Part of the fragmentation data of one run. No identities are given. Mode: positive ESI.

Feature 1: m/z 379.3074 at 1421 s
377.263 : 100% | 364.243 : 19% | 363.268 : 87% | 361.227 : 34% | 359.135 : 25% | 349.238 : 24% | 346.295 : 20% | 342.281 : 42% | 335.270 : 22% | 334.258 : 22% | 333.098 : 27% | 332.258 : 24% | 327.260 : 20% | 323.231 : 21% | 316.231 : 26% | 295.967 : 20% | 291.218 : 25% | 290.248 : 31% | 289.268 : 22% | 289.057 : 24% | 287.284 : 20% | 285.224 : 24% | 283.215 : 37% | 275.170 : 25% | 275.042 : 19% | 270.152 : 26% | 261.941 : 25% | 261.196 : 26% | 259.124 : 19% | 147.119 : 26% | 135.129 : 24% | 113.152 : 19% | 109.109 : 29% | 107.043 : 24% | 96.038 : 19% | 94.065 : 27%

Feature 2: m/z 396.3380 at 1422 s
394.300 : 8% | 381.310 : 4% | 380.308 : 23% | 379.312 : 100% | 379.100 : 8% | 377.233 : 5% | 363.372 : 4% | 363.252 : 9% | 362.212 : 5% | 359.244 : 7% | 350.270 : 14% | 349.262 : 6% | 341.280 : 4% | 340.252 : 4% | 335.284 : 8% | 333.217 : 4% | 332.101 : 4% | 319.198 : 5% | 315.048 : 5% | 308.053 : 4% | 301.274 : 4% | 301.212 : 4% | 299.165 : 5% | 296.292 : 5% | 291.204 : 6% | 286.079 : 4% | 277.210 : 5% | 273.234 : 4% | 267.022 : 4% | 261.062 : 4% | 154.085 : 3% | 144.079 : 6% | 133.086 : 9% | 123.084 : 5% | 98.097 : 4% | 92.068 : 4%

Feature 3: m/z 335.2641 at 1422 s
333.271 : 48% | 331.978 : 9% | 331.126 : 13% | 330.997 : 27% | 321.160 : 28% | 321.083 : 25% | 320.197 : 31% | 319.227 : 33% | 317.871 : 15% | 316.900 : 18% | 314.028 : 29% | 309.258 : 22% | 303.242 : 23% | 302.206 : 74% | 301.189 : 28% | 300.098 : 39% | 299.201 : 16% | 294.112 : 26% | 293.191 : 22% | 292.894 : 9% | 291.865 : 21% | 291.235 : 100% | 290.698 : 9% | 288.064 : 28% | 277.240 : 26% | 274.214 : 24% | 273.192 : 32% | 266.129 : 30% | 265.118 : 22% | 261.230 : 39% | 247.185 : 34% | 241.133 : 19% | 114.966 : 11% | 97.070 : 41% | 44.958 : 8%

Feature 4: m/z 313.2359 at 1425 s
313.233 : 100% | 297.191 : 5% | 296.713 : 1% | 296.283 : 2% | 293.282 : 2% | 293.142 : 2% | 285.206 : 2% | 280.240 : 2% | 280.176 : 2% | 279.227 : 3% | 268.255 : 2% | 254.192 : 9% | 249.134 : 1% | 215.962 : 1% | 154.040 : 3% | 142.157 : 3% | 129.071 : 3% | 118.063 : 3% | 117.082 : 3% | 116.971 : 2% | 115.120 : 1% | 113.913 : 1% | 111.074 : 3% | 110.054 : 1% | 105.060 : 2% | 103.055 : 3% | 102.125 : 3% | 93.063 : 4% | 92.063 : 2% | 91.065 : 3% | 66.991 : 3%

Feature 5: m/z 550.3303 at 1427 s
550.330 : 100% | 547.378 : 3% | 431.286 : 2% | 415.281 : 5% | 414.272 : 20% | 413.269 : 69% | 358.266 : 3% | 357.274 : 5% | 356.268 : 6% | 339.289 : 4% | 327.244 : 4% | 268.199 : 2%

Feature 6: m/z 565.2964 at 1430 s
565.301 : 100% | 563.372 : 5% | 563.201 : 2% | 562.982 : 1% | 562.323 : 2% | 533.232 : 1% | 506.107 : 2% | 489.218 : 1% | 473.353 : 1% | 466.296 : 1% | 462.792 : 1% | 462.270 : 2% | 431.314 : 7% | 429.244 : 3% | 414.301 : 1% | 401.272 : 1% | 393.145 : 1% | 390.281 : 2% | 378.230 : 1% | 372.180 : 1% | 363.230 : 2% | 358.146 : 1% | 355.213 : 2% | 353.212 : 1% | 347.158 : 1% | 341.249 : 1% | 333.230 : 1% | 323.214 : 2% | 321.244 : 1% | 299.226 : 1% | 294.197 : 1% | 263.222 : 1% | 133.094 : 1% | 120.079 : 1% | 105.079 : 2% | 92.053 : 1%

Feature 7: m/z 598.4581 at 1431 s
598.461 : 93% | 596.371 : 16% | 583.462 : 11% | 583.262 : 9% | 582.426 : 40% | 581.422 : 100% | 564.325 : 7% | 547.357 : 12% | 547.202 : 7% | 539.250 : 7% | 517.181 : 10% | 457.246 : 7% | 425.318 : 7% | 421.263 : 8% | 407.294 : 11% | 392.298 : 7% | 389.160 : 6% | 373.270 : 10% | 368.284 : 6% | 367.275 : 7% | 365.355 : 6% | 361.182 : 9% | 349.284 : 6% | 331.236 : 17% | 327.225 : 16% | 309.215 : 11% | 297.697 : 7% | 295.131 : 9% | 292.221 : 7% | 291.189 : 6% | 275.139 : 10% | 273.200 : 7% | 269.201 : 10% | 115.075 : 7% | 105.089 : 7% | 97.062 : 10%

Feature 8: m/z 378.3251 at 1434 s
376.305 : 78% | 376.179 : 66% | 363.287 : 36% | 362.298 : 48% | 361.290 : 33% | 360.223 : 35% | 358.255 : 35% | 344.279 : 55% | 336.187 : 42% | 336.106 : 34% | 335.019 : 40% | 334.194 : 33% | 334.100 : 56% | 333.238 : 57% | 332.140 : 58% | 322.141 : 41% | 317.148 : 34% | 315.190 : 55% | 302.205 : 36% | 297.158 : 33% | 296.199 : 35% | 295.095 : 60% | 285.087 : 34% | 283.251 : 31% | 266.118 : 44% | 261.148 : 30% | 260.212 : 40% | 259.139 : 39% | 255.233 : 53% | 146.123 : 30% | 145.133 : 100% | 143.072 : 40% | 122.112 : 42% | 109.101 : 40% | 105.089 : 65% | 100.069 : 40%

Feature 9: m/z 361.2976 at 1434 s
359.232 : 10% | 346.165 : 5% | 345.291 : 5% | 345.212 : 6% | 342.136 : 11% | 331.221 : 9% | 325.229 : 5% | 317.232 : 6% | 316.129 : 6% | 315.228 : 7% | 315.136 : 6% | 314.353 : 5% | 314.241 : 10% | 313.231 : 100% | 307.263 : 5% | 299.157 : 7% | 290.271 : 5% | 287.203 : 6% | 284.108 : 6% | 272.242 : 5% | 262.153 : 5% | 258.030 : 7% | 255.229 : 7% | 254.189 : 19% | 228.833 : 8% | 156.149 : 6% | 131.084 : 6% | 130.061 : 10% | 110.082 : 6% | 109.104 : 5% | 107.097 : 6% | 106.046 : 9% | 105.037 : 69% | 103.064 : 7% | 97.068 : 6% | 95.092 : 7%

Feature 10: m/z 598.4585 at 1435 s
598.458 : 100% | 595.413 : 6% | 583.334 : 5% | 582.439 : 30% | 581.436 : 59% | 579.383 : 5% | 578.471 : 6% | 547.329 : 6% | 529.327 : 8% | 528.318 : 8% | 503.210 : 6% | 465.355 : 7% | 463.234 : 6% | 411.312 : 6% | 407.307 : 8% | 375.325 : 6% | 372.276 : 5% | 371.247 : 6% | 367.280 : 5% | 361.186 : 6% | 355.232 : 10% | 354.225 : 6% | 353.244 : 6% | 349.252 : 12% | 343.194 : 11% | 337.193 : 7% | 335.239 : 13% | 331.243 : 12% | 309.228 : 9% | 291.228 : 15% | 271.207 : 8% | 133.076 : 5% | 115.083 : 12% | 105.067 : 7% | 99.076 : 5% | 98.058 : 5%

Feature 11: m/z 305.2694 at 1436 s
291.092 : 17% | 290.094 : 63% | 289.746 : 22% | 289.279 : 63% | 287.210 : 28% | 287.126 : 53% | 285.170 : 63% | 278.157 : 38% | 276.156 : 45% | 262.979 : 73% | 258.210 : 55% | 255.138 : 27% | 253.189 : 35% | 252.915 : 35% | 158.133 : 58% | 142.086 : 67% | 128.059 : 20% | 121.021 : 45% | 113.062 : 83% | 112.042 : 40% | 108.045 : 65% | 105.077 : 100% | 103.074 : 50% | 100.014 : 62% | 95.061 : 42%

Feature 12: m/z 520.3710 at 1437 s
518.272 : 15% | 485.307 : 11% | 484.317 : 15% | 483.313 : 11% | 464.291 : 9% | 449.252 : 18% | 433.277 : 10% | 426.250 : 11% | 425.300 : 12% | 421.222 : 9% | 415.314 : 21% | 414.300 : 100% | 411.277 : 16% | 410.201 : 10% | 409.284 : 13% | 401.209 : 11% | 386.255 : 10% | 371.234 : 9% | 367.334 : 10% | 355.266 : 12% | 352.246 : 11% | 351.236 : 20% | 349.285 : 23% | 341.279 : 12% | 340.280 : 11% | 339.296 : 27% | 327.259 : 15% | 319.229 : 11% | 309.225 : 13% | 283.144 : 10% | 282.125 : 10% | 143.064 : 11% | 121.058 : 11% | 107.072 : 10% | 99.050 : 10% | 91.050 : 10%

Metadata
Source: Micromonospora craterilacus
Mass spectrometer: micrOTOF-Q II
Preparation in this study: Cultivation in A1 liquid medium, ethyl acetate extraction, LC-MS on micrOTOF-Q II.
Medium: A1 liquid medium
Material: culture extract
Extract: ethyl acetate
Data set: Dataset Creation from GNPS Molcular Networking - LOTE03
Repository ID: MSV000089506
